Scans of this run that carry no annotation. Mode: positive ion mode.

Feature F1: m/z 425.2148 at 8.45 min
{"peaks": [[149.0631,57],[165.1635,69],[174.9971,100],[195.1281,61],[224.0510,57],[240.2694,65],[256.2893,10],[275.0859,90],[357.1418,73],[371.1402,53],[377.3235,22],[385.1655,92]]}

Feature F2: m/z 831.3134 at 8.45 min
{"peaks": [[158.9603,41],[175.1077,39],[207.1484,51],[208.1321,43],[221.9586,53],[232.9042,39],[264.9448,39],[267.0807,45],[335.2526,48],[339.1474,48],[346.7954,37],[377.2500,39],[382.3972,39],[419.9911,41],[719.4689,100],[720.4814,71],[721.4979,42],[828.8865,43]]}

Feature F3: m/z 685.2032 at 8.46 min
{"peaks": [[153.0059,82],[175.0314,76],[229.1622,71],[241.1990,71],[242.8462,68],[252.8851,71],[285.0075,79],[297.2709,67],[371.1633,100],[409.2882,74],[464.0772,85],[556.4425,76],[598.8939,71],[621.4240,67],[656.4298,67],[670.8058,79],[682.7245,70],[683.4703,73]]}

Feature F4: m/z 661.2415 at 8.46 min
{"peaks": [[161.0596,38],[175.0367,24],[179.0719,67],[189.0513,27],[191.1012,27],[197.0882,50],[207.0666,89],[208.0658,25],[225.0743,100],[252.8752,33],[377.1966,34],[383.1500,29],[437.2126,31],[489.3098,42],[495.2670,48],[547.3718,24],[549.3490,38],[601.4398,81]]}

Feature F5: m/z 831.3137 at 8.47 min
{"peaks": [[122.0918,27],[190.1160,33],[219.0623,50],[220.0768,35],[226.9504,41],[239.0894,27],[294.9168,33],[434.2886,31],[517.4014,34],[589.3578,31],[607.3403,100],[608.3752,31],[673.3599,32],[719.4654,75],[719.7991,32],[720.4883,31],[829.6216,40],[829.7451,31]]}

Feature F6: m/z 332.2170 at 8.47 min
{"peaks": [[129.9895,18],[216.1002,24],[240.2639,100],[241.2732,7],[303.1906,19],[320.1422,14],[329.3524,17]]}

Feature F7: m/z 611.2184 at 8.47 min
{"peaks": [[132.9906,68],[253.8196,57],[255.2263,56],[260.1271,63],[283.2662,81],[285.0088,57],[306.1400,71],[310.3155,56],[325.2871,57],[368.2243,68],[385.1617,62],[418.9978,68],[564.3672,62],[603.5201,72],[603.9505,76],[607.4429,59],[608.5569,59],[609.3379,100]]}

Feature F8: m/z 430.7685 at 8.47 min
{"peaks": [[109.0996,28],[129.9873,25],[136.1095,30],[158.9577,46],[162.1008,32],[184.8851,23],[226.9451,25],[241.9135,16],[250.8888,28],[254.9497,19],[307.9500,18],[309.2716,41],[311.2920,100],[312.3051,60],[331.1681,21],[345.2665,28],[368.3542,29],[383.1761,18]]}

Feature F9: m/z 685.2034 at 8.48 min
{"peaks": [[165.1607,86],[216.9240,88],[226.9408,93],[235.1326,91],[243.1344,76],[243.9302,95],[288.1304,76],[297.2894,76],[311.3085,79],[343.2129,78],[402.8427,84],[445.1346,79],[447.2534,86],[505.3346,79],[620.9073,100],[624.4234,79],[682.7842,88],[683.0825,97]]}

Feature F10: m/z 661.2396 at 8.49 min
{"peaks": [[161.0610,30],[179.0689,39],[207.0585,26],[225.0733,100],[226.0746,22],[227.0817,14],[366.4120,15],[377.1858,19],[383.1445,17],[489.2979,27],[495.2591,19],[495.2672,19],[495.2831,32],[549.3386,30],[550.3411,17],[601.4377,47],[602.4406,26],[658.4979,21]]}

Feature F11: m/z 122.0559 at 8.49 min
{"peaks": [[106.0649,100],[107.0408,28],[107.0727,94],[107.1088,28],[108.0729,23]]}

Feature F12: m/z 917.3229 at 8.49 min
{"peaks": [[158.9648,66],[216.9140,46],[247.0864,41],[259.0965,35],[261.1084,41],[273.0681,33],[277.1096,39],[305.1022,100],[333.1011,72],[348.1329,71],[351.1002,36],[443.3057,39],[487.7860,40],[745.4756,35],[806.5484,41],[857.6118,57],[858.6209,59],[859.6055,36]]}

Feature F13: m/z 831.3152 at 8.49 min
{"peaks": [[173.0760,100],[226.9480,55],[252.8784,46],[257.0638,41],[286.1002,42],[300.2827,37],[337.3059,37],[362.9268,37],[477.2121,64],[495.2162,56],[495.2480,61],[589.3340,48],[589.3848,39],[607.3259,52],[641.5078,37],[719.4670,77],[828.6279,65],[829.6219,36]]}

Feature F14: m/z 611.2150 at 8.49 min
{"peaks": [[135.0040,54],[155.8176,54],[239.0829,59],[265.9595,64],[273.1711,53],[283.2605,100],[285.0181,59],[298.9667,52],[312.6862,63],[385.1795,58],[418.9756,61],[428.2289,52],[526.6727,57],[576.3872,82],[593.6008,71],[608.3647,59],[609.3364,94],[609.4409,59]]}

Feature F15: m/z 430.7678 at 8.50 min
{"peaks": [[128.0565,32],[132.0854,33],[133.0753,28],[154.9766,34],[158.9637,100],[182.8985,27],[184.8821,42],[194.1588,36],[212.2117,22],[259.9053,33],[279.8995,27],[311.2932,31],[343.1429,23],[388.4492,29],[428.3607,16],[428.6656,44],[429.1768,34],[429.2221,19]]}

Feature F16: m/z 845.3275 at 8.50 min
{"peaks": [[118.0420,42],[172.1102,38],[185.1087,67],[211.0911,38],[226.9492,100],[273.1524,36],[279.0859,82],[413.2472,37],[561.3379,39],[636.5671,40],[674.4606,36],[723.5354,58],[731.4318,38],[783.5331,47],[785.6011,55],[842.5679,76],[842.9476,37],[843.5756,64]]}

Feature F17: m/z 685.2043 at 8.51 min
{"peaks": [[226.9496,100],[244.1408,56],[270.1596,61],[299.0733,55],[311.2939,90],[327.0694,63],[370.0017,57],[378.0578,64],[404.2019,56],[440.0471,58],[496.2646,86],[497.2583,77],[531.5205,58],[575.9952,56],[608.3937,56],[634.4194,64],[664.4537,57],[683.5276,71]]}

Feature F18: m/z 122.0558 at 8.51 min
{"peaks": [[106.0630,100],[107.0734,74],[108.0726,41]]}

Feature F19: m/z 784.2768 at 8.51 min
{"peaks": [[106.0629,8],[107.0719,7],[119.0626,7],[122.0967,100],[123.0987,29],[124.0883,7],[124.1016,9],[226.9475,19],[242.9233,7],[252.9923,7],[439.2101,9],[453.1738,9],[510.7939,7],[510.8929,9],[511.3204,9],[551.3325,11],[607.4053,11],[781.5200,10]]}

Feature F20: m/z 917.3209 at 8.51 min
{"peaks": [[191.0926,42],[213.0445,46],[226.9535,57],[259.0954,53],[289.1062,45],[303.1312,39],[305.0997,47],[311.1154,81],[333.0951,77],[351.1045,100],[446.2436,40],[685.4372,41],[745.5006,49],[748.4996,39],[858.6196,50],[914.6331,59],[914.6786,42],[915.6666,44]]}

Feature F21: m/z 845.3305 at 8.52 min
{"peaks": [[137.0210,32],[158.9602,43],[169.0688,28],[185.1031,41],[189.0950,29],[201.0775,29],[226.9528,100],[259.0940,28],[261.0808,40],[279.0827,66],[282.1517,40],[673.4650,35],[733.4866,43],[782.5231,29],[785.5925,29],[842.5657,48],[843.5815,51],[843.6421,64]]}

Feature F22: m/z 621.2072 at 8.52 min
{"peaks": [[184.8863,40],[197.9262,53],[226.9527,49],[240.9606,53],[311.2986,100],[338.3483,42],[340.3603,40],[345.2363,46],[379.2778,53],[411.1458,57],[411.2669,45],[427.3314,45],[580.3166,41],[591.2220,49],[617.4083,45],[618.5747,52],[619.3680,61],[619.4331,82]]}

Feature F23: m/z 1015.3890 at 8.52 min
{"peaks": [[226.9513,80],[285.1109,41],[296.1685,37],[303.1243,63],[314.1744,35],[349.1281,63],[350.1312,42],[354.1573,63],[355.2805,52],[361.1808,39],[371.1606,52],[376.1640,32],[430.9018,33],[900.5805,32],[903.5963,40],[955.7004,48],[1012.7018,100],[1013.7108,89]]}

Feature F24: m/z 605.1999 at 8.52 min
{"peaks": [[149.0094,55],[179.0711,75],[189.0594,48],[200.1050,47],[203.1203,45],[207.0638,62],[225.0732,88],[261.1805,49],[330.8452,46],[377.2000,57],[433.2267,46],[493.2710,100],[516.9026,56],[534.1852,48],[536.3401,45],[602.4435,53],[603.3605,48],[603.4157,46]]}

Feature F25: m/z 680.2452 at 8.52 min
{"peaks": [[167.0614,21],[327.0773,21],[328.0766,18],[383.1366,42],[439.2060,54],[440.2039,53],[495.2658,88],[495.3618,35],[496.2509,41],[496.2620,34],[496.2776,33],[551.3219,62],[552.3306,21],[575.1644,18],[607.3914,100],[664.4661,19],[677.4902,35],[678.4897,29]]}

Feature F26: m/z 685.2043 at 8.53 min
{"peaks": [[134.9994,100],[312.2958,85],[683.2741,91]]}

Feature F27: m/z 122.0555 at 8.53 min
{"peaks": [[106.0657,50],[107.0491,32],[107.0700,100]]}

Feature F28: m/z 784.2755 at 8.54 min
{"peaks": [[107.0695,7],[108.0749,4],[122.0060,5],[122.0967,100],[123.0958,10],[124.0864,12],[125.1120,7],[226.9461,5],[439.2034,5],[495.2693,6],[551.3394,5],[582.7943,4],[607.3929,7],[663.4608,5]]}

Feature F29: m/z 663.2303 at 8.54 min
{"peaks": [[97.1065,15],[107.0903,15],[133.0676,13],[161.0649,14],[207.0652,17],[225.0739,15],[327.0732,15],[383.1422,47],[384.1465,14],[439.1989,57],[440.2098,22],[441.1986,17],[495.2627,100],[496.2688,34],[551.3156,42],[552.3324,15],[659.5283,18],[661.4523,34]]}

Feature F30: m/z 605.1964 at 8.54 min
{"peaks": [[117.0667,29],[117.9081,28],[133.0675,33],[161.0561,47],[179.0722,45],[188.8462,41],[189.0558,43],[198.9610,33],[225.0746,57],[411.2916,29],[433.2535,30],[469.1500,32],[493.2708,67],[519.3223,29],[545.2827,32],[545.3810,100],[546.3859,48],[602.4668,33]]}

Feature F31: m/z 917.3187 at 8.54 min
{"peaks": [[179.0698,44],[226.9559,49],[241.0823,56],[250.0823,100],[253.1815,74],[258.1853,44],[261.1183,42],[287.0993,70],[288.1002,42],[293.0949,56],[305.0914,73],[312.1235,56],[316.0918,76],[334.1048,51],[351.1100,50],[805.5101,49],[834.0959,44],[857.6290,61]]}

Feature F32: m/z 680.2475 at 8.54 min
{"peaks": [[226.9559,13],[307.1102,15],[327.0765,25],[348.0306,11],[383.1459,16],[417.7953,10],[439.2041,59],[440.2064,17],[495.2627,100],[496.2681,30],[523.6309,10],[551.3264,88],[552.3317,38],[553.3300,10],[607.3868,21],[608.3867,29],[663.4496,22],[677.4585,14]]}

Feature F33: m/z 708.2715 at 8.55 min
{"peaks": [[197.9797,25],[198.1309,27],[216.9259,29],[315.0629,25],[383.1396,38],[439.1991,42],[440.2295,41],[446.0340,25],[495.2715,35],[496.2758,33],[498.2952,27],[551.3327,100],[552.3333,46],[607.3900,90],[608.3928,37],[663.4479,41],[705.4771,34],[705.5134,38]]}

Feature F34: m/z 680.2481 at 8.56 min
{"peaks": [[95.0814,9],[327.0729,14],[357.1492,10],[383.1409,44],[384.1436,15],[385.1479,11],[439.2016,76],[440.2089,12],[441.2102,10],[495.2656,100],[496.2648,34],[497.2644,13],[499.2776,11],[551.3246,66],[552.3314,22],[553.3251,11],[607.3893,52],[608.3950,16]]}

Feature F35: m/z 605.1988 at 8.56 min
{"peaks": [[133.0635,36],[136.0258,41],[137.0654,43],[161.0590,48],[162.0653,36],[206.9651,40],[207.0618,54],[225.0721,100],[265.9532,36],[364.0123,37],[490.3260,36],[545.3738,72],[546.3953,37],[601.3119,43],[601.4730,43],[602.4390,58],[603.4218,54],[603.4786,60]]}

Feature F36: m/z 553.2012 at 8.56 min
{"peaks": [[96.8537,22],[129.9849,20],[158.9652,19],[170.0876,20],[184.1118,20],[293.2136,16],[296.3339,15],[298.3482,31],[306.8576,19],[386.2012,16],[403.4065,25],[491.0358,16],[493.3097,19],[504.3647,17],[518.3251,20],[550.6252,100],[551.3697,47],[551.6328,39]]}

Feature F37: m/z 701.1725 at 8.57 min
{"peaks": [[114.0693,33],[140.0806,47],[158.9615,100],[170.1499,43],[226.9507,36],[227.9555,37],[252.1544,35],[311.3156,40],[313.2850,35],[346.7953,34],[371.1708,44],[372.1646,34],[372.3105,34],[663.5827,50],[685.4165,34],[698.3951,34],[698.5370,34],[699.0056,50]]}

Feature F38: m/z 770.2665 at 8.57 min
{"peaks": [[106.0507,7],[108.0810,100],[109.0777,24],[150.1756,9],[158.9664,11],[178.9979,7],[212.9489,7],[226.9514,16],[228.0126,7],[339.0191,7],[349.9157,7],[438.2209,10],[438.2885,9],[438.7836,16],[495.2588,10],[685.4341,12],[686.4329,8],[745.5269,7]]}

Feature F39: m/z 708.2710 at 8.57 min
{"peaks": [[158.9738,17],[184.8958,17],[383.1349,46],[390.7083,20],[439.1422,18],[439.2011,100],[485.1613,17],[495.2609,62],[496.2736,35],[551.3284,62],[552.3319,36],[607.3751,54],[608.3873,18],[663.4534,17],[664.4702,19],[705.4777,29],[706.4082,19],[706.5188,28]]}

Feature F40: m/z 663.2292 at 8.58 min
{"peaks": [[98.8731,10],[144.0708,8],[225.0806,9],[238.0380,8],[327.0767,20],[328.0749,21],[383.1402,48],[384.1369,13],[439.2003,57],[440.2015,37],[495.2597,100],[496.2654,70],[551.3254,63],[552.1408,9],[552.3342,33],[607.3901,28],[608.3881,13],[661.4758,20]]}

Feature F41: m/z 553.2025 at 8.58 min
{"peaks": [[144.0325,25],[298.3521,19],[299.3547,38],[310.2874,26],[323.9961,25],[334.1446,23],[364.7836,20],[369.2064,21],[458.3454,19],[461.7947,28],[505.3486,24],[517.3062,18],[550.3672,18],[550.6260,100],[550.6827,19],[551.3585,42],[551.4389,18],[551.6365,82]]}

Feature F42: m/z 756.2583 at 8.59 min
{"peaks": [[95.0745,18],[228.1369,17],[265.9597,21],[284.1211,18],[295.0876,17],[424.7727,17],[428.2747,17],[541.6176,19],[563.3510,18],[685.4352,100],[686.4394,84],[687.4363,38],[688.4481,28],[695.3405,27],[711.3793,17],[712.3746,40],[713.3789,24],[726.4782,19]]}

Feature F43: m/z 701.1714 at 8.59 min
{"peaks": [[106.9545,56],[142.9383,43],[158.9665,100],[226.9514,89],[311.2922,46],[347.7857,48],[510.6553,43],[541.4694,45],[553.3855,45],[578.3725,48],[581.8431,43],[684.4624,48],[685.4521,54],[697.5101,45],[698.6670,44],[699.0880,46],[699.4399,44],[699.5092,71]]}

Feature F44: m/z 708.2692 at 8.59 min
{"peaks": [[216.1469,26],[327.0719,28],[383.1344,66],[384.1297,31],[437.1592,27],[439.2066,37],[440.2072,33],[495.2601,87],[496.2651,45],[551.3282,100],[552.3369,33],[607.3836,79],[608.3878,60],[663.4484,36],[704.7933,32],[705.5086,34],[705.8115,28],[706.4873,26]]}

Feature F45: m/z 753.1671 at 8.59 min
{"peaks": [[274.1413,14],[387.2032,14],[487.1757,25],[626.9381,13],[653.3355,15],[685.4348,100],[686.4393,66],[687.4319,21],[688.4494,13],[694.3508,23],[695.3311,17],[695.3538,16],[696.3416,12],[709.3810,54],[710.3875,40],[711.3819,48],[712.3873,26],[732.4610,14]]}

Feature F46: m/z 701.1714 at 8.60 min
{"peaks": [[128.9525,51],[134.9951,49],[158.9625,49],[175.9518,42],[226.9505,100],[228.9577,40],[276.9215,39],[287.9690,46],[305.1731,47],[311.2977,49],[312.3035,82],[313.3102,44],[325.0687,52],[362.9316,56],[369.3141,56],[473.2855,63],[504.7769,43],[697.6428,40]]}

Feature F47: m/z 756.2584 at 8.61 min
{"peaks": [[97.0753,25],[158.9597,18],[173.1593,18],[176.0680,21],[226.9515,28],[256.1317,18],[274.1523,22],[440.2072,24],[440.4285,18],[495.2664,18],[632.9435,20],[685.4363,100],[686.4383,71],[687.4463,31],[711.3773,41],[712.3877,33],[712.4343,20],[739.1404,20]]}

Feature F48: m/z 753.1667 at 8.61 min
{"peaks": [[192.1484,9],[226.9568,14],[315.0494,9],[424.7857,9],[487.1853,12],[631.4165,9],[685.4345,100],[686.4316,45],[687.4406,22],[694.3504,20],[695.3538,16],[696.3472,10],[709.3834,57],[710.3832,22],[711.3812,38],[712.3796,13],[749.4866,10],[751.5303,14]]}

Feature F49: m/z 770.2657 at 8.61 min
{"peaks": [[108.0819,100],[109.0768,38],[158.9683,10],[210.9847,9],[226.9555,12],[361.9313,8],[439.2806,9],[495.2665,12],[551.3154,14],[685.4479,21],[685.4949,15],[686.4344,14],[686.8348,8],[736.9398,10],[745.1914,8],[766.4758,8],[767.4734,13],[767.5145,9]]}

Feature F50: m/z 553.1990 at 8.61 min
{"peaks": [[133.0826,21],[151.0772,27],[170.0697,20],[185.8961,19],[201.0189,28],[269.1081,26],[313.1729,25],[387.1686,22],[483.2747,21],[515.2133,19],[521.1619,21],[531.3066,32],[532.7618,21],[549.5073,23],[550.6254,100],[550.6883,25],[551.3560,44],[551.6311,76]]}

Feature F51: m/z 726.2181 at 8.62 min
{"peaks": [[685.4360,100],[686.4380,42],[687.4420,12]]}

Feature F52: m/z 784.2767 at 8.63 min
{"peaks": [[107.0716,7],[122.0973,100],[123.0955,11],[124.0865,12],[552.3185,4],[607.3799,5]]}

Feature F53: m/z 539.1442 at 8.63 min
{"peaks": [[155.0734,5],[197.9797,5],[218.9180,4],[222.0802,5],[257.0163,5],[268.8433,5],[283.2529,5],[375.1847,5],[441.1523,5],[441.2103,21],[442.2206,10],[443.2200,5],[497.2799,100],[498.2827,37],[499.2868,9],[536.5576,5],[537.3093,5],[537.5881,5]]}

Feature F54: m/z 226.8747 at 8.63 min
{"peaks": [[126.0734,29],[167.0565,31],[168.0845,40],[170.0824,35],[182.0813,31],[185.1070,47],[195.0981,36],[197.1049,100],[200.0997,27],[209.1066,22],[210.1295,35],[212.1307,19]]}

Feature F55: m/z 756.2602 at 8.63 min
{"peaks": [[95.0756,18],[107.9682,16],[134.8238,17],[226.9505,21],[256.1395,26],[320.1496,21],[424.2888,18],[552.3232,17],[584.3999,27],[685.4368,89],[686.4328,100],[687.4401,39],[688.2531,18],[688.4459,19],[696.3475,30],[712.3832,39],[713.3860,41],[714.3893,21]]}

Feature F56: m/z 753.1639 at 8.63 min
{"peaks": [[226.9457,12],[256.1364,15],[387.2049,15],[388.2069,14],[471.1482,13],[685.4338,80],[686.2183,12],[686.4384,29],[687.4386,12],[693.3444,16],[694.3445,27],[695.3443,13],[709.3804,100],[710.3864,69],[711.3769,55],[712.3721,39],[713.3819,17],[714.3934,13]]}

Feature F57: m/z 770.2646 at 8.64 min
{"peaks": [[105.9872,9],[108.0438,7],[108.0809,100],[109.0770,47],[110.0719,7],[111.0897,12],[226.9506,10],[257.0641,7],[298.1074,8],[438.7920,8],[439.0422,8],[495.2737,9],[551.3127,8],[685.4393,8],[686.4399,9],[712.3746,7],[727.3516,11],[734.4446,9]]}

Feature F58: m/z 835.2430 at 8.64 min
{"peaks": [[172.0588,6],[172.1105,13],[173.0778,100],[174.0810,11],[174.1290,7],[175.1219,22],[176.1415,8],[226.9494,12],[239.0912,6],[362.9283,7],[543.3605,6],[652.9261,6],[685.4365,12],[686.4346,10],[831.5720,7],[831.5963,6],[831.6112,7],[832.5899,20]]}

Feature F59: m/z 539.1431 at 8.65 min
{"peaks": [[129.9862,23],[132.9927,16],[139.0718,17],[184.8872,18],[185.0876,17],[236.0490,16],[284.2785,18],[338.2459,17],[343.0175,17],[393.9167,19],[441.2148,52],[479.2346,16],[491.2294,18],[497.2724,100],[498.2771,39],[499.2911,33],[537.2382,17],[537.3317,28]]}

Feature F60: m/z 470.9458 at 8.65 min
{"peaks": [[116.0546,72],[117.0559,14],[118.0507,12],[130.0665,13],[133.9792,11],[165.8674,14],[171.8361,11],[172.1139,100],[173.1129,31],[190.0459,18],[201.1509,14],[210.1293,13],[247.0634,16],[288.0336,14],[301.7641,24],[306.2231,16],[319.2166,13],[349.2083,16]]}

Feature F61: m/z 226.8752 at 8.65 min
{"peaks": [[143.0653,46],[154.0661,43],[172.1049,39],[184.0712,43],[184.1117,41],[185.1095,40],[190.8946,5],[195.0968,58],[197.1055,100],[209.1148,33],[210.1293,43],[211.1258,48],[213.1346,46]]}

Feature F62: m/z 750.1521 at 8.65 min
{"peaks": [[209.1322,7],[218.8470,7],[311.0167,8],[331.1446,7],[387.2104,9],[431.1250,12],[580.2832,8],[685.4310,58],[686.4359,23],[693.3478,32],[694.3610,14],[695.3519,9],[709.3754,100],[710.3808,44],[711.3774,52],[712.3835,15],[747.5750,7],[748.5605,8]]}

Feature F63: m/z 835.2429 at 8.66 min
{"peaks": [[170.0952,5],[171.0920,5],[172.1136,8],[173.0779,100],[174.0856,7],[175.1246,23],[176.1202,5],[176.1465,6],[270.8864,5],[376.1873,5],[430.9146,10],[607.3254,6],[685.4293,9],[686.4304,6],[721.4729,9],[831.6035,13],[832.6038,11],[833.5989,9]]}

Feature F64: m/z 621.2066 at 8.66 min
{"peaks": [[148.9341,48],[184.8875,42],[243.9388,37],[244.9563,37],[265.9631,43],[280.9861,52],[285.0743,45],[310.3116,39],[315.8510,35],[346.6949,37],[370.8829,52],[386.1695,38],[478.1808,43],[505.3281,37],[599.0392,59],[607.9940,38],[617.4801,69],[619.4185,100]]}

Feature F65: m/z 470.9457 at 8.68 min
{"peaks": [[116.0556,31],[129.9870,18],[158.9635,17],[172.1135,100],[173.1222,19],[182.9575,17],[198.9523,14],[208.0743,14],[210.0772,15],[265.9519,24],[287.0332,15],[288.0423,14],[313.7074,15],[372.1064,16],[389.3752,17],[395.1460,18],[405.1827,14],[469.3571,14]]}

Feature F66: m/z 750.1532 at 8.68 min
{"peaks": [[301.1592,4],[448.1585,5],[545.6399,5],[592.2192,5],[637.2882,5],[653.3151,6],[655.3175,5],[685.4272,23],[686.4363,11],[693.3500,23],[694.3499,7],[695.3357,10],[709.3766,100],[710.3783,38],[711.3787,43],[712.3784,18],[713.3866,6],[748.5609,5]]}

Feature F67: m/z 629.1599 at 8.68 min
{"peaks": [[117.0924,61],[132.9880,57],[147.9956,47],[172.1440,48],[176.0383,43],[184.8914,42],[279.0742,43],[304.2896,37],[326.2995,50],[341.3568,38],[357.1449,44],[375.1879,43],[524.1221,37],[541.1581,39],[547.4359,40],[593.3627,51],[595.3521,39],[627.3761,100]]}

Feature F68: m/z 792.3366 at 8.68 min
{"peaks": [[99.9312,15],[130.1586,100],[131.1195,15],[131.1604,35],[136.1115,18],[202.1541,12],[226.9535,12],[243.9355,18],[283.2892,15],[371.1587,12],[384.1538,16],[449.3095,14],[461.3150,15],[645.6829,13],[685.4355,17],[686.4385,23],[789.5787,15],[790.5430,16]]}

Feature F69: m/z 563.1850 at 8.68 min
{"peaks": [[158.9568,33],[226.9534,24],[255.0573,22],[275.1251,26],[281.2962,49],[324.3180,31],[357.1411,18],[371.1607,23],[389.7562,19],[470.2967,30],[484.3630,20],[486.1079,23],[508.4036,20],[514.5747,24],[532.3604,28],[548.5773,21],[560.1470,29],[561.3893,100]]}

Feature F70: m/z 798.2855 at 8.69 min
{"peaks": [[107.0675,11],[107.0819,9],[120.9901,10],[134.1035,9],[136.1119,100],[137.1081,15],[138.0175,9],[138.1093,9],[149.9413,10],[155.0458,9],[162.9479,9],[226.9508,16],[467.8139,10],[468.2875,9],[497.2687,12],[793.4019,10],[795.5248,12],[796.5289,13]]}

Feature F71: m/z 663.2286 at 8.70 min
{"peaks": [[307.0992,11],[327.0751,12],[328.0839,11],[383.1434,71],[384.1480,10],[385.1415,13],[386.1502,8],[439.1997,51],[440.2092,29],[495.2666,100],[496.2657,43],[551.3243,45],[552.3256,11],[607.3873,21],[608.3938,11],[609.3928,9],[661.3900,9],[661.4788,9]]}

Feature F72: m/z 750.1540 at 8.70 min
{"peaks": [[226.9517,4],[331.1483,4],[487.1751,12],[556.2167,4],[655.3199,5],[656.3291,4],[685.4349,23],[686.4396,6],[693.3522,27],[694.3462,13],[695.3474,10],[696.3529,7],[709.3787,100],[710.3818,47],[711.3757,51],[712.3849,17],[713.3861,6]]}

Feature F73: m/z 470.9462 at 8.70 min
{"peaks": [[116.0546,32],[117.0528,12],[130.9943,13],[141.0977,11],[151.8877,14],[172.1141,100],[173.1129,12],[174.1122,10],[227.2048,13],[268.0084,12],[270.0225,13],[288.0345,11],[299.0048,11],[331.0737,15],[357.1566,10],[455.5245,9],[469.2879,10],[469.3744,10]]}

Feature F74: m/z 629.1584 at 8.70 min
{"peaks": [[107.9674,65],[142.9382,49],[158.9663,100],[226.9546,55],[302.2416,49],[315.1971,53],[315.6956,47],[349.7890,46],[366.9114,58],[398.1232,58],[487.8126,47],[545.3896,55],[563.3790,69],[589.3948,48],[614.4377,53],[626.3742,61],[626.9279,61],[627.4546,70]]}

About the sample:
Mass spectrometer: maXis
Preparation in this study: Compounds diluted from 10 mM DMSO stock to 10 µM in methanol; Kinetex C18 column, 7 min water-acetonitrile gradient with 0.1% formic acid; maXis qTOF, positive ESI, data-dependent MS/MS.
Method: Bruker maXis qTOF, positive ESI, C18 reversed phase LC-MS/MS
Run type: standard
Data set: NIH Natural Products Library
